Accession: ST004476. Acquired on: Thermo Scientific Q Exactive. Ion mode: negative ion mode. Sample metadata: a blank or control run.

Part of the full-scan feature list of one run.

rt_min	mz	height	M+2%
5.16	211.097	1.2e5	-
5.16	146.909	8.0e4	-
5.16	215.092	3.8e4	-
5.16	241.145	3.6e4	-
5.16	256.155	3.0e4	-
5.16	256.192	2.9e4	-
5.16	225.149	2.4e4	-
5.16	268.904	2.2e4	-
5.16	167.108	2.2e4	-
5.17	136.863	2.9e4	-
5.17	330.032	2.1e4	-
5.17	272.922	2.1e4	-
5.17	243.124	2.0e4	-
5.18	188.939	1.1e5	-
5.18	227.129	3.0e4	-
5.19	118.993	1.7e5	-
5.19	140.963	1.4e5	-
5.19	258.987	2.4e4	-
5.19	197.082	2.4e4	-
5.19	128.933	2.0e4	-
5.19	177.056	1.9e4	-
5.20	305.172	5.0e4	-
5.20	126.936	2.8e4	-
5.21	194.906	2.0e4	-
5.21	231.087	2.0e4	-
5.22	84.028	7.2e4	-
5.22	80.917	3.2e4	-
5.23	147.005	4.0e4	-
5.23	208.083	2.1e4	-
5.24	105.954	8.0e4	-
5.24	210.950	3.4e4	-
5.24	228.969	2.1e4	-
5.24	83.001	2.0e4	-
5.25	265.987	2.1e4	-
5.26	141.070	1.6e5	-
5.26	136.863	5.6e4	-
5.26	114.056	2.8e4	-
5.26	121.072	2.2e4	-
5.26	178.963	2.0e4	-
5.26	83.049	2.0e4	-
5.27	228.160	1.6e5	-
5.27	114.936	6.9e4	-
5.27	171.958	2.9e4	-
5.27	220.944	2.4e4	-
5.27	148.906	2.3e4	-
5.27	123.009	2.1e4	-
5.28	235.979	2.7e4	-
5.29	180.924	2.4e4	-
5.29	313.909	2.2e4	-
5.30	100.991	2.1e4	-
5.31	141.071	1.5e5	-
5.31	136.863	4.9e4	-
5.31	220.934	2.2e4	-
5.31	214.985	2.1e4	-
5.32	146.021	3.0e4	-
5.32	346.928	2.2e4	-
5.33	201.021	4.1e4	-
5.33	116.007	2.0e4	-
5.34	107.994	9.7e4	-
5.34	91.030	2.2e4	-
5.34	238.994	2.2e4	-
5.34	203.092	2.0e4	-
5.35	165.041	6.0e4	-
5.35	155.874	4.1e4	-
5.35	162.020	2.5e4	-
5.35	201.928	2.3e4	-
5.35	304.955	2.0e4	-
5.36	125.899	1.5e5	-
5.36	334.933	2.2e4	-
5.37	134.866	8.1e4	-
5.37	103.957	5.1e4	-
5.37	147.024	4.6e4	-
5.37	91.030	2.7e4	-
5.38	147.946	1.4e5	-
5.38	106.025	8.7e4	-
5.38	313.946	4.7e4	-
5.38	181.947	4.6e4	-
5.38	322.967	4.2e4	-
5.38	147.969	2.1e4	-
5.39	140.963	1.6e5	-
5.39	236.971	1.4e5	-
5.39	105.955	9.4e4	-
5.39	146.909	8.6e4	-
5.39	85.974	4.9e4	-
5.39	169.051	2.6e4	-
5.39	288.008	2.5e4	-
5.39	144.111	2.2e4	-
5.39	156.067	2.2e4	-
5.39	352.877	1.9e4	-
5.40	316.979	3.4e4	-
5.40	105.046	1.9e4	-
5.41	134.865	1.2e5	-
5.41	245.895	8.9e4	-
5.41	127.897	7.7e4	-
5.41	214.145	5.2e4	-
5.41	383.984	2.5e4	-
5.42	165.041	6.7e4	-
5.42	237.950	3.7e4	-
5.42	238.969	2.5e4	-
5.42	123.020	2.1e4	-
5.43	328.984	2.9e4	-
5.43	118.051	2.3e4	-
5.44	149.945	6.4e4	-
5.44	244.897	2.3e4	-
5.44	358.894	2.3e4	-
5.44	200.129	2.2e4	-
5.45	127.051	2.6e4	-
5.45	319.953	1.9e4	-
5.46	180.941	6.5e4	-
5.46	116.935	3.4e4	-
5.46	286.906	3.1e4	-
5.46	139.023	2.5e4	-
5.46	217.107	2.0e4	-
5.47	235.974	4.5e4	-
5.47	112.015	2.2e4	-
5.47	352.945	2.1e4	-
5.48	141.070	1.6e5	-
5.48	135.045	1.0e5	-
5.48	106.024	9.9e4	-
5.48	147.023	4.9e4	-
5.48	188.905	2.0e4	-
5.48	149.047	2.0e4	-
5.49	218.006	1.2e5	-
5.49	91.030	2.4e4	-
5.49	217.959	2.3e4	-
5.49	78.919	2.2e4	-
5.49	160.061	2.0e4	-
5.50	201.928	3.0e4	-
5.50	120.041	2.5e4	-
5.51	224.023	2.3e4	-
5.52	146.909	2.2e4	-
5.53	114.936	6.1e4	-
5.54	117.929	2.3e4	-
5.54	220.083	2.2e4	-
5.54	106.994	2.1e4	-
5.54	187.134	2.0e4	-
5.55	165.041	5.3e4	-
5.56	183.898	3.4e4	-
5.56	225.943	2.6e4	-
5.57	135.045	1.1e5	-
5.57	128.072	2.2e4	-
5.57	341.973	2.0e4	-
5.58	137.905	2.7e4	-
5.59	247.937	2.8e4	-
5.59	156.067	2.7e4	-
5.62	136.863	5.7e4	-
5.62	85.974	4.5e4	-
5.62	148.906	2.3e4	-
5.63	140.964	1.3e5	-
5.63	305.023	3.3e4	-
5.63	120.041	2.7e4	-
5.63	325.942	2.7e4	-
5.64	105.955	8.7e4	-
5.64	105.046	2.0e4	-
5.65	106.986	1.3e5	-
5.65	119.049	2.5e4	-
5.66	242.052	1.6e5	-
5.66	267.900	4.0e4	-
5.66	118.970	2.5e4	-
5.66	246.930	2.0e4	-
5.66	159.939	2.0e4	-
5.67	186.113	3.3e4	-
5.67	131.091	2.2e4	-
5.68	220.934	2.2e4	-
5.68	103.015	2.0e4	-
5.69	179.056	6.0e4	-
5.70	176.983	5.7e4	-
5.71	272.922	2.3e4	-
5.72	222.952	5.6e4	-
5.72	136.863	5.0e4	-
5.72	151.051	4.0e4	-
5.72	126.031	2.8e4	-
5.72	128.072	2.3e4	-
5.72	228.969	2.3e4	-
5.72	187.134	2.2e4	-
5.72	133.997	2.2e4	-
5.72	185.093	2.1e4	-
5.72	74.988	2.0e4	-
5.73	141.071	1.4e5	-
5.73	211.946	3.6e4	-
5.73	118.051	2.7e4	-
5.73	164.964	2.2e4	-
5.73	304.955	2.2e4	-
5.73	265.987	2.0e4	-
5.74	147.023	4.6e4	-
5.74	239.077	2.9e4	-
5.74	171.077	2.8e4	-
5.74	368.006	2.4e4	-
5.75	220.996	4.2e4	-
5.75	354.938	2.3e4	-
5.76	250.940	2.3e4	-
5.76	294.903	2.1e4	-
5.78	135.045	1.2e5	-
5.78	331.959	2.7e4	-
5.78	311.946	2.2e4	-
5.79	244.897	2.1e4	-
5.80	256.995	1.3e5	-
5.80	165.019	1.2e5	-
5.80	177.967	7.4e4	-
5.80	165.041	5.9e4	-
5.80	91.030	2.2e4	-
5.82	215.051	2.0e4	-
5.84	112.015	2.0e4	-
5.85	219.007	2.8e4	-
5.85	181.025	2.1e4	-
5.86	219.977	9.4e4	-
5.87	155.046	2.4e4	-
5.87	119.050	2.4e4	-
5.89	136.863	5.6e4	-
5.89	119.054	2.0e4	-
5.90	91.030	2.7e4	-
5.91	203.092	2.0e4	-
5.92	104.035	2.3e4	-
5.93	135.045	1.1e5	-
5.93	98.967	6.0e4	-
5.93	243.160	4.9e4	-
5.93	208.082	3.4e4	-
5.93	286.916	2.6e4	-
5.93	119.049	2.1e4	-
5.93	155.083	2.0e4	-
5.94	265.929	3.7e4	-
5.94	244.906	3.0e4	-
5.95	204.913	7.8e4	-
5.95	223.919	5.6e4	-
5.95	268.904	5.1e4	-
5.95	138.971	2.5e4	-
5.95	154.994	2.1e4	-
5.95	305.922	2.0e4	-
5.96	178.934	3.6e4	-
5.96	158.970	2.3e4	-
5.97	162.940	1.6e5	-
5.97	159.965	9.1e4	-
5.97	289.891	3.3e4	-
5.97	308.897	2.0e4	-
5.98	105.954	9.0e4	-
5.98	238.994	6.7e4	-
5.98	262.955	6.1e4	-
5.98	220.887	2.8e4	-
5.98	105.961	2.2e4	-
5.98	272.969	2.1e4	-
6.00	140.964	1.1e5	-
6.00	85.974	2.7e4	-
6.01	220.944	5.9e4	-
6.01	196.983	2.5e4	-
6.02	106.025	9.2e4	-
6.03	123.020	2.1e4	-
6.04	149.047	3.3e4	-
6.04	155.046	2.8e4	-
6.04	156.067	2.7e4	-
6.04	249.149	2.3e4	-
6.04	187.134	2.3e4	-
6.05	140.963	1.3e5	-
6.05	94.972	1.3e5	-
6.05	105.954	8.4e4	-
6.05	128.072	2.3e4	-
6.05	243.124	2.0e4	-
6.06	188.905	2.1e4	-
6.06	193.108	2.0e4	-
6.06	244.897	2.0e4	-
6.07	140.964	1.0e5	-
6.08	135.045	9.7e4	-
6.09	201.928	2.1e4	-
6.09	262.944	2.0e4	-
6.10	119.050	2.5e4	-
6.10	228.969	2.2e4	-
6.11	74.994	2.2e4	-
6.11	272.922	2.1e4	-
6.12	135.045	1.1e5	-
6.12	165.041	5.1e4	-
6.12	240.964	4.2e4	-
6.12	220.934	2.1e4	-
6.12	227.129	1.9e4	-
6.13	204.000	1.0e5	-
6.13	135.956	6.3e4	-
6.13	325.942	2.1e4	-
6.13	217.959	2.0e4	-
6.14	90.971	1.5e5	-
6.14	106.025	8.9e4	-
6.14	156.943	4.3e4	-
6.14	188.914	3.2e4	-
6.14	230.924	2.4e4	-
6.15	164.964	2.4e4	-
6.15	210.150	2.0e4	-
6.16	259.970	5.0e4	-
6.17	210.950	3.6e4	-
6.17	229.144	2.8e4	-
6.17	299.201	2.4e4	-
6.18	245.895	7.7e4	-
6.18	206.974	4.9e4	-
6.18	301.981	4.2e4	-
6.18	211.946	3.6e4	-
6.18	286.906	2.4e4	-
6.19	140.966	2.3e4	-
6.21	135.045	1.3e5	-
6.22	139.023	2.3e4	-
6.22	359.015	2.2e4	-
6.24	158.072	2.1e4	-
6.27	91.030	2.4e4	-
6.27	262.907	2.3e4	-
6.28	129.019	9.2e4	-
6.28	116.025	2.6e4	-
6.29	269.139	2.0e4	-
6.30	280.957	3.7e4	-
6.30	78.919	2.3e4	-
6.30	167.952	2.0e4	-
6.30	225.911	2.0e4	-
6.31	249.956	1.3e5	-
6.31	289.948	7.2e4	-
6.31	310.935	4.7e4	-
6.31	272.922	4.5e4	-
6.31	356.904	3.2e4	-
6.31	250.940	3.1e4	-
6.31	334.933	2.8e4	-
6.31	347.990	2.3e4	-
6.31	103.015	2.1e4	-
6.32	127.001	1.7e5	-
6.32	270.942	1.2e5	-
6.32	273.917	7.3e4	-
6.32	176.984	6.2e4	-
6.32	345.016	4.2e4	-
6.32	224.023	4.1e4	-
6.32	447.035	3.5e4	-
6.32	355.920	3.0e4	-
6.32	346.928	2.9e4	-
6.32	206.950	2.8e4	-
6.32	387.026	2.7e4	-
6.32	440.886	2.5e4	-
6.32	368.977	2.5e4	-
6.32	105.961	2.4e4	-
6.32	404.970	2.3e4	-
6.32	234.098	2.2e4	-
6.33	286.974	9.8e4	-
6.33	135.045	9.7e4	-
6.33	328.984	6.5e4	-
6.33	294.903	5.7e4	-
6.33	247.937	5.6e4	-
6.33	352.945	4.1e4	-
6.33	358.894	3.2e4	-
6.33	334.896	2.9e4	-
6.33	126.936	2.5e4	-
6.33	379.881	2.4e4	-
6.33	297.153	2.2e4	-
6.34	188.939	1.6e5	-
6.34	313.909	4.6e4	-
6.34	121.041	3.0e4	-
6.35	105.954	7.9e4	-
6.35	248.960	2.5e4	-
6.35	268.924	2.0e4	-
6.37	180.925	2.1e4	-
6.37	224.999	2.0e4	-
6.38	292.923	5.4e4	-
6.38	147.024	3.0e4	-
6.39	165.041	5.0e4	-
6.39	222.968	2.9e4	-
6.39	357.899	2.3e4	-
6.40	127.997	7.3e4	-
6.41	92.011	1.6e5	-
6.41	299.006	1.2e5	-
6.41	263.012	1.2e5	-
6.41	225.994	1.1e5	-
6.41	130.051	1.1e5	-
6.41	158.082	1.0e5	-
6.41	305.023	9.6e4	-
6.41	116.973	5.9e4	-
6.41	172.098	5.7e4	-
6.41	76.012	5.2e4	-
6.41	381.009	4.5e4	-
6.41	338.999	4.1e4	-
6.41	141.030	4.0e4	-
6.41	331.959	3.9e4	-
6.41	120.041	3.8e4	-
6.41	265.987	3.5e4	-
6.41	112.015	3.3e4	-
6.41	124.052	3.2e4	-
6.41	307.998	3.1e4	-
6.41	88.997	3.1e4	-
6.41	74.988	2.7e4	-
6.41	249.149	2.6e4	-
6.41	118.051	2.5e4	-
6.41	140.998	2.5e4	-
6.41	156.067	2.3e4	-
6.41	125.043	2.2e4	-
6.41	463.012	2.2e4	-
6.41	122.968	2.2e4	-
6.41	325.942	2.1e4	-
6.42	114.936	3.5e4	-
6.42	312.945	3.2e4	-
6.42	134.973	2.1e4	-
6.43	246.930	4.2e4	-
6.43	354.938	2.3e4	-
6.43	383.984	2.0e4	-
6.44	91.029	2.5e4	-
6.44	89.051	2.2e4	-
6.44	450.009	2.2e4	-
6.45	156.998	7.0e4	-
6.45	362.960	2.3e4	-
6.45	291.915	2.0e4	-
6.47	116.935	2.3e4	-
6.48	222.915	4.6e4	-
6.48	159.939	2.4e4	-
